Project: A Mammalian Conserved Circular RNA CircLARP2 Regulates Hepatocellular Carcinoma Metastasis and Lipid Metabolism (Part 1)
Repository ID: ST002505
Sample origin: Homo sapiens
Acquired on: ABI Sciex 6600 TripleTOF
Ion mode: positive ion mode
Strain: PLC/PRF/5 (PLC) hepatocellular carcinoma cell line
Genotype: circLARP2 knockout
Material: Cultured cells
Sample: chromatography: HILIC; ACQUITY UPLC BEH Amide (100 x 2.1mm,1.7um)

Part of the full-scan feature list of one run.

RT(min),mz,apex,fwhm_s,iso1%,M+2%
6.74,786.161,1.0e4,4,31,-
6.74,417.207,9.7e3,4,25,-
6.74,808.141,4.0e3,5,40,-
6.74,610.328,2.2e3,18,142,-
6.76,285.069,9.8e3,6,-,-
6.76,262.126,4.9e3,6,-,-
6.76,348.067,4.4e3,5,-,-
6.76,439.097,3.3e3,5,-,-
6.76,276.144,3.1e3,5,-,-
6.77,333.175,7.2e3,5,18,-
6.77,263.088,5.0e3,4,-,-
6.77,355.153,4.7e3,33,-,-
6.77,426.106,4.0e3,6,-,-
6.77,383.093,2.2e3,7,-,-
6.78,245.075,2.7e3,9,-,-
6.78,807.335,2.1e3,8,36,-
6.80,791.365,6.0e3,6,40,-
6.80,260.169,3.4e3,8,-,-
6.80,609.206,2.5e3,6,-,-
6.80,337.087,2.5e3,4,-,-
6.80,366.132,2.1e3,7,-,-
6.81,657.081,3.5e3,4,33,-
6.81,474.251,2.7e3,6,-,-
6.81,769.375,2.6e3,9,-,-
6.82,635.098,1.9e4,4,21,-
6.82,689.107,5.6e3,7,27,-
6.82,318.052,4.9e3,5,-,-
6.82,185.075,2.6e3,23,-,-
6.84,649.103,1.6e4,4,21,-
6.84,325.055,1.5e4,5,27,-
6.84,710.090,5.7e3,9,31,-
6.84,459.167,5.5e3,5,-,-
6.84,242.077,4.0e3,6,-,-
6.84,704.079,2.1e3,6,-,-
6.85,430.226,5.5e3,5,23,16
6.85,452.208,3.1e3,6,-,-
6.85,475.140,2.8e3,4,-,-
6.85,1029.003,2.1e3,16,46,-
6.86,171.076,1.2e4,4,-,-
6.86,304.111,1.0e4,4,13,-
6.86,326.095,9.5e3,4,-,-
6.86,202.070,6.0e3,6,-,-
6.86,233.111,3.2e3,4,-,-
6.86,468.180,2.6e3,6,-,-
6.86,257.051,2.5e3,3,-,-
6.86,263.059,2.1e3,6,-,-
6.88,144.065,1.3e4,6,9,-
6.88,241.079,1.2e4,7,-,-
6.88,116.070,5.2e3,7,-,-
6.88,98.059,3.3e3,5,-,-
6.88,222.995,3.3e3,14,-,-
6.88,90.053,2.6e3,7,-,-
6.88,810.424,2.3e3,15,-,-
6.89,201.015,5.4e3,13,-,-
6.89,375.220,2.7e3,7,-,-
6.89,401.141,2.1e3,4,-,-
6.89,385.169,2.1e3,6,-,-
6.91,636.082,9.3e3,4,26,-
6.91,363.185,8.1e3,6,19,-
6.91,265.068,5.7e3,9,15,12
6.91,210.085,3.6e3,8,-,-
6.91,374.211,3.3e3,8,-,-
6.91,686.336,2.6e3,17,82,-
6.91,686.671,2.4e3,15,62,-
6.92,393.028,7.2e3,7,16,17
6.92,249.095,7.2e3,6,-,-
6.92,171.095,2.9e3,27,-,-
6.92,201.085,2.5e3,5,-,-
6.93,415.142,8.3e3,4,-,-
6.93,431.113,4.5e3,4,-,-
6.93,378.054,3.3e3,5,-,-
6.93,399.035,2.9e3,5,-,-
6.93,276.165,2.6e3,9,-,-
6.95,612.072,5.7e3,5,25,-
6.95,686.007,2.4e3,21,-,-
6.95,1039.488,2.4e3,10,132,-
6.95,693.329,2.2e3,21,130,-
6.96,331.110,8.7e3,13,14,-
6.96,347.082,6.8e3,12,18,11
6.96,348.175,4.0e3,7,45,-
6.96,527.155,3.3e3,6,24,-
6.96,262.149,3.0e3,21,-,-
6.96,452.091,2.9e3,3,37,-
6.96,203.047,2.3e3,27,-,-
6.96,543.130,2.1e3,6,-,-
6.97,389.176,6.1e3,5,23,-
6.97,261.143,5.6e3,4,-,-
6.97,309.127,4.1e3,11,-,-
6.97,260.170,3.5e3,16,18,-
6.97,770.904,2.6e3,7,85,-
6.99,188.174,7.7e3,63,-,-
7.02,282.034,4.9e3,9,-,-
7.02,447.214,3.5e3,4,-,-
7.02,310.172,2.2e3,11,26,-
7.03,271.088,8.7e3,6,14,-
7.03,231.096,8.6e3,6,11,-
7.03,260.052,8.5e3,6,-,-
7.03,120.064,6.6e3,9,-,-
7.03,417.269,3.3e3,6,21,-
7.03,684.101,2.3e3,4,-,-
7.03,229.090,2.2e3,6,-,-
7.04,445.151,5.1e3,5,-,-
7.04,486.176,4.9e3,4,24,-
7.04,667.997,3.2e3,15,60,-
7.04,423.168,2.6e3,5,-,-
7.04,242.039,2.5e3,6,-,-
7.04,461.125,2.3e3,5,-,-
7.04,173.019,2.1e3,7,-,-
7.05,652.077,1.3e4,3,22,-
7.05,666.996,6.2e3,15,112,-
7.05,674.057,2.9e3,5,-,-
7.07,246.154,6.5e3,16,19,-
7.07,717.865,4.0e3,9,77,-
7.07,605.307,3.2e3,8,67,-
7.07,495.176,3.0e3,6,31,-
7.08,187.070,5.2e3,4,-,-
7.08,359.201,3.0e3,15,32,-
7.08,555.310,2.8e3,7,-,-
7.08,218.185,2.3e3,55,-,-
7.08,400.145,2.2e3,34,-,-
7.10,130.049,1.3e4,7,-,-
7.10,188.054,8.7e3,7,-,-
7.10,361.170,5.8e3,5,-,-
7.10,306.127,5.7e3,8,15,-
7.10,243.035,4.6e3,6,-,-
7.10,142.048,3.7e3,7,-,-
7.10,328.110,2.8e3,9,-,-
7.10,76.038,2.5e3,6,-,-
7.10,999.989,2.3e3,14,114,-
7.10,134.043,2.3e3,5,-,-
7.10,435.292,2.1e3,10,55,-
7.11,227.063,1.7e4,8,9,-
7.11,295.094,6.8e3,12,-,-
7.11,546.199,3.8e3,7,30,-
7.11,674.322,3.7e3,15,107,-
7.11,373.216,3.3e3,12,-,-
7.12,227.061,1.5e4,8,11,-
7.12,267.092,2.6e3,6,-,-
7.12,513.125,2.5e3,7,-,-
7.12,317.076,2.0e3,7,-,-
7.15,575.215,1.0e4,4,23,-
7.15,329.190,4.9e3,11,-,-
7.15,381.135,2.2e3,7,-,-
7.18,560.076,7.2e3,4,22,-
7.18,502.171,4.6e3,4,-,-
7.18,289.004,3.8e3,9,-,-
7.18,355.152,3.8e3,20,-,-
7.18,931.444,3.0e3,6,56,-
7.19,267.023,1.7e4,11,8,-
7.19,472.162,1.0e4,4,17,-
7.19,479.242,6.8e3,8,23,-
7.19,284.083,4.5e3,8,-,-
7.19,761.189,3.9e3,4,37,23
7.19,488.135,3.6e3,4,-,-
7.19,429.156,3.3e3,5,-,-
7.19,645.349,3.1e3,10,65,-
7.19,261.154,2.8e3,8,-,-
7.19,412.107,2.7e3,4,-,-
7.19,367.086,2.4e3,4,-,-
7.19,257.072,2.3e3,7,-,-
7.19,361.205,2.0e3,10,-,-
7.21,433.197,4.7e3,8,-,-
7.21,284.085,4.6e3,8,-,-
7.21,300.056,2.9e3,3,-,-
7.21,464.126,2.1e3,4,-,-
7.22,213.015,7.7e3,21,-,-
7.22,320.033,6.5e3,7,-,-
7.22,336.007,3.2e3,6,-,-
7.22,442.143,2.6e3,6,-,-
7.22,298.096,2.4e3,24,-,-
7.22,307.098,2.1e3,3,-,-
7.22,325.053,2.1e3,7,-,-
7.23,527.155,5.1e3,3,-,-
7.23,318.175,4.3e3,24,28,-
7.23,218.151,2.2e3,4,-,-
7.23,688.106,2.1e3,11,26,-
7.25,810.126,7.2e3,6,31,12
7.25,405.568,4.3e3,6,30,-
7.25,605.226,2.8e3,3,-,-
7.25,517.257,2.8e3,6,-,-
7.25,472.272,2.5e3,7,35,-
7.25,375.221,2.1e3,7,-,-
7.26,276.117,1.0e4,8,20,-
7.26,285.118,1.0e4,8,16,-
7.26,586.027,2.9e3,5,-,-
7.26,488.233,2.8e3,5,-,-
7.26,505.236,2.7e3,5,-,-
7.26,368.154,2.5e3,6,-,-
7.26,358.204,2.5e3,8,-,-
7.26,288.121,2.1e3,9,-,-
7.27,686.094,1.3e4,4,23,-
7.27,329.143,1.1e4,8,26,-
7.27,235.091,1.1e4,7,12,-
7.27,262.051,7.0e3,7,-,-
7.27,221.075,6.1e3,5,-,-
7.27,355.074,3.9e3,6,-,-
7.27,580.018,3.9e3,4,-,-
7.27,784.057,3.7e3,4,-,-
7.27,245.041,3.6e3,14,-,-
7.27,292.106,3.4e3,7,-,-
7.27,546.035,2.8e3,5,-,-
7.27,373.169,2.7e3,5,-,-
7.27,274.090,2.6e3,4,-,-
7.27,449.229,2.6e3,13,44,-
7.29,250.092,1.3e4,6,-,-
7.29,258.662,5.8e3,9,-,-
7.29,346.119,4.5e3,6,27,-
7.29,336.137,3.0e3,7,-,-
7.29,286.661,3.0e3,6,-,-
7.29,662.047,2.8e3,5,-,-
7.29,355.067,2.5e3,7,-,-
7.29,446.098,2.5e3,4,-,-
7.29,328.147,2.3e3,4,-,-
7.29,717.391,2.3e3,7,-,-
7.29,367.062,2.2e3,7,-,-
7.29,724.081,2.0e3,4,-,-
7.30,248.086,9.5e3,4,-,-
7.30,232.081,9.4e3,5,16,-
7.30,801.439,5.9e3,4,38,-
7.30,807.395,3.9e3,6,-,-
7.30,249.108,3.9e3,4,-,-
7.30,638.084,3.0e3,4,-,-
7.30,365.138,2.6e3,6,-,-
7.30,488.279,2.5e3,4,-,-
7.31,375.185,1.1e4,4,-,-
7.31,282.115,5.6e3,13,-,-
7.31,359.151,5.4e3,4,-,-
7.31,444.088,5.0e3,4,-,-
7.31,249.104,4.6e3,8,-,-
7.31,305.142,4.5e3,6,-,-
7.31,651.094,4.0e3,3,-,-
7.31,385.167,3.5e3,7,27,-
7.31,516.312,3.1e3,7,-,-
7.31,219.099,2.8e3,6,-,-
7.31,481.103,2.5e3,4,-,-
7.31,280.094,2.4e3,4,-,-
7.31,311.120,2.1e3,12,-,-
7.32,405.195,1.4e4,3,21,-
7.32,339.140,8.9e3,3,20,-
7.32,244.090,8.3e3,7,-,-
7.32,529.059,7.7e3,3,-,-
7.32,357.053,6.9e3,4,-,-
7.32,133.059,5.6e3,5,-,-
7.32,565.137,5.6e3,5,22,-
7.32,203.048,4.0e3,13,-,-
7.32,359.156,3.9e3,7,-,-
7.32,263.103,3.9e3,4,-,-
7.32,290.098,3.8e3,11,-,-
7.32,245.077,3.7e3,7,-,-
7.32,293.096,3.4e3,6,-,-
7.32,310.113,3.2e3,10,-,-
7.32,396.140,2.7e3,4,-,-
7.32,511.045,2.1e3,5,-,-
7.33,244.093,7.2e3,6,-,-
7.33,303.135,5.3e3,6,-,-
7.33,227.065,2.3e3,8,-,-
7.34,97.027,8.0e3,16,8,-
7.34,538.146,6.0e3,3,-,-
7.34,261.035,5.8e3,3,-,-
7.34,442.964,4.6e3,6,-,-
7.34,420.157,4.4e3,6,28,-
7.34,222.095,2.9e3,4,-,-
7.34,572.063,2.6e3,4,-,-
7.34,292.980,2.4e3,6,-,-
7.36,809.008,1.5e4,4,22,7
7.36,625.113,1.4e4,3,19,-
7.36,422.034,1.2e4,4,12,-
7.36,1012.086,7.7e3,4,32,12
7.36,338.340,5.6e3,12,27,-
7.36,420.161,5.4e3,9,23,-
7.36,150.054,4.3e3,4,-,-
7.36,646.038,3.7e3,8,-,-
7.36,811.164,3.6e3,4,38,-
7.36,307.031,2.6e3,5,-,-
7.36,344.104,2.4e3,10,-,-
7.36,81.032,2.4e3,5,-,-
7.36,1034.066,2.2e3,6,31,-
7.36,826.030,2.1e3,4,-,-
7.36,203.458,2.1e3,4,-,-
7.37,127.038,8.9e3,5,8,-
7.37,98.059,8.6e3,5,-,-
7.37,109.028,5.6e3,5,-,-
7.37,116.071,2.3e3,4,-,-
7.37,146.027,2.1e3,10,-,-
7.38,249.052,1.3e4,28,-,-
7.38,830.989,9.8e3,6,26,13
7.38,610.243,7.6e3,6,-,-
7.38,257.930,7.1e3,6,-,-
7.38,108.044,6.1e3,4,-,-
7.38,84.044,4.7e3,6,-,-
7.38,472.202,2.4e3,5,-,-
7.38,325.042,2.4e3,6,-,-
7.38,80.049,2.1e3,5,-,-
7.39,852.970,3.4e3,7,28,-
7.39,489.583,2.4e3,4,-,-
7.40,339.139,5.3e3,3,-,-
7.40,292.111,3.9e3,7,-,-
7.40,425.200,3.4e3,5,-,-
7.40,452.182,3.0e3,5,-,-
7.40,342.069,2.8e3,12,-,-
7.40,220.079,2.2e3,9,-,-
7.40,887.803,2.1e3,4,164,-
7.42,483.072,1.4e4,5,39,-
7.42,965.133,7.4e3,4,37,-
7.42,360.057,5.2e3,5,-,-
7.42,652.048,4.8e3,5,-,-
7.42,378.069,4.6e3,4,-,-
7.42,574.302,3.7e3,9,96,-
7.42,264.038,3.6e3,5,-,-
7.42,310.040,3.3e3,9,-,-
7.42,333.136,3.2e3,5,-,-
7.42,268.103,2.4e3,5,-,-
7.43,511.092,6.0e3,4,24,-
7.43,833.455,5.2e3,5,132,-
7.43,426.044,4.7e3,17,-,-
7.43,267.024,3.6e3,9,-,-
7.43,365.137,2.9e3,9,-,-
7.43,501.245,2.7e3,11,56,-
7.44,387.196,1.0e4,8,20,-
7.44,682.339,3.9e3,13,84,-
7.44,591.207,3.7e3,4,-,-
7.44,818.207,3.3e3,4,-,-
7.44,451.234,2.9e3,4,-,-
7.44,376.169,2.8e3,6,-,-
7.44,465.227,2.6e3,6,-,-
7.44,400.227,2.5e3,7,-,-
7.44,410.223,2.3e3,6,51,-
7.45,574.297,3.6e3,17,99,-
7.45,318.176,3.4e3,9,-,-
7.45,250.093,3.4e3,9,-,-
7.45,742.283,3.0e3,3,-,-
7.45,619.252,2.3e3,4,-,-
7.47,112.999,1.7e4,15,-,-
7.47,271.102,9.4e3,8,17,-
7.47,370.049,8.0e3,6,16,-
7.47,641.235,7.6e3,4,-,-
7.47,547.243,3.2e3,6,-,-
7.47,320.031,3.0e3,6,-,-
7.47,72.080,2.7e3,9,-,-
7.47,206.054,2.6e3,9,-,-
7.47,545.922,2.2e3,4,94,-
7.47,345.211,2.0e3,8,-,-
7.48,399.141,1.2e4,9,-,-
7.48,175.118,9.3e3,8,8,-
7.48,191.065,9.2e3,5,-,-
7.48,134.043,5.7e3,5,-,-
7.48,818.376,4.8e3,6,60,-
7.48,544.304,4.5e3,5,-,-
7.48,870.061,4.3e3,5,95,-
7.48,345.249,3.6e3,6,-,-
7.48,250.091,3.5e3,10,-,-
7.48,862.732,3.3e3,6,146,-
7.48,173.055,2.2e3,5,-,-
7.48,689.334,2.1e3,8,67,-
7.50,506.094,4.8e3,3,-,-
7.50,345.246,3.5e3,11,-,-
7.50,522.070,2.4e3,3,-,-
7.51,314.083,1.3e4,3,-,-
7.51,274.091,9.4e3,5,-,-
7.51,173.020,8.4e3,12,-,-
7.51,362.012,8.0e3,3,-,-
7.51,325.058,7.5e3,4,24,-
7.51,637.130,6.8e3,3,-,-
7.51,427.093,6.3e3,9,21,19
7.51,330.055,4.5e3,4,-,-
7.51,292.104,3.6e3,7,-,-
7.51,682.004,3.5e3,7,-,-
7.51,528.143,3.2e3,3,-,-
7.51,347.163,2.7e3,4,-,-
7.51,355.151,2.7e3,6,38,-
7.51,737.057,2.6e3,3,-,-
7.52,112.050,1.9e4,4,-,-
7.52,98.983,1.8e4,12,-,-
7.52,539.106,3.5e3,3,-,-
7.52,333.065,3.4e3,6,25,-
7.52,80.973,3.1e3,10,-,-
7.53,517.125,1.9e4,3,18,-
7.53,307.057,1.5e4,5,17,-
7.53,942.105,1.4e4,4,35,11
7.53,136.061,1.3e4,23,9,-
7.53,235.071,2.3e3,7,-,-
7.55,307.059,1.4e4,5,-,-
7.55,289.047,7.3e3,6,-,-
7.55,535.091,4.4e3,3,-,-
7.55,298.112,4.4e3,4,-,-
7.56,589.039,1.2e4,6,22,6
7.56,809.005,1.2e4,4,25,10
7.56,292.979,8.4e3,7,-,-
7.56,382.097,5.2e3,5,19,-
7.56,310.044,3.5e3,14,-,-
7.56,442.961,3.1e3,8,-,-
7.56,227.065,2.9e3,7,-,-
7.56,366.139,2.9e3,7,-,-
7.56,826.029,2.4e3,3,-,-
7.56,293.099,2.2e3,6,-,-
7.56,666.114,2.1e3,5,-,-
7.57,778.092,1.7e4,4,32,13
7.57,567.059,1.7e4,4,-,-
7.57,290.017,1.2e4,8,-,-
7.57,97.027,6.7e3,8,-,-
